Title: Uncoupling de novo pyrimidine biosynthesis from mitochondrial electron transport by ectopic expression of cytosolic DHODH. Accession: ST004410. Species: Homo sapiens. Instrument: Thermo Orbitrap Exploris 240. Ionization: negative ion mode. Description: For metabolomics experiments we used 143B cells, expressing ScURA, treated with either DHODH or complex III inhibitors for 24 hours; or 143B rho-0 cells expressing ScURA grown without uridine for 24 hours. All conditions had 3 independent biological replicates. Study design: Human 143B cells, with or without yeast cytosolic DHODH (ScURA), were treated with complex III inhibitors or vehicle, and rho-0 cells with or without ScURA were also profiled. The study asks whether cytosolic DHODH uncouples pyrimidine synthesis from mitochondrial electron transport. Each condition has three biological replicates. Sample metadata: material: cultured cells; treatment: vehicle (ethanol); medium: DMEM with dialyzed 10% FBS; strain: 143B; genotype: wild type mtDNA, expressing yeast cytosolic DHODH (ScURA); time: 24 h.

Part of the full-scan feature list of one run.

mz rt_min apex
290.968 10.09 2.2e5
82.030 10.09 1.5e5
61.000 10.10 5.6e5
60.968 10.10 1.7e5
87.045 10.10 1.6e5
184.961 10.12 2.3e5
143.108 10.12 1.4e5
71.014 10.14 1.9e5
89.043 10.15 2.3e5
272.934 10.15 1.9e5
436.965 10.17 1.8e5
199.134 10.18 2.6e5
503.947 10.18 2.4e5
402.010 10.18 2.3e5
213.186 10.18 1.9e5
171.066 10.18 1.6e5
604.070 10.20 8.1e5
60.986 10.20 7.2e5
360.970 10.20 2.3e5
103.999 10.20 2.0e5
503.959 10.21 5.7e5
157.123 10.21 3.1e5
251.470 10.23 5.0e5
601.936 10.23 3.2e5
174.957 10.24 1.4e6
213.150 10.24 2.2e5
202.072 10.24 1.6e5
623.918 10.24 1.4e5
166.994 10.26 1.8e5
154.966 10.26 1.6e5
165.041 10.26 1.5e5
185.082 10.28 1.5e5
185.155 10.29 2.4e5
128.997 10.31 2.3e5
269.249 10.32 3.2e5
131.035 10.32 2.0e5
228.205 10.32 1.4e5
226.863 10.34 5.5e5
422.087 10.34 2.6e5
146.025 10.34 1.7e5
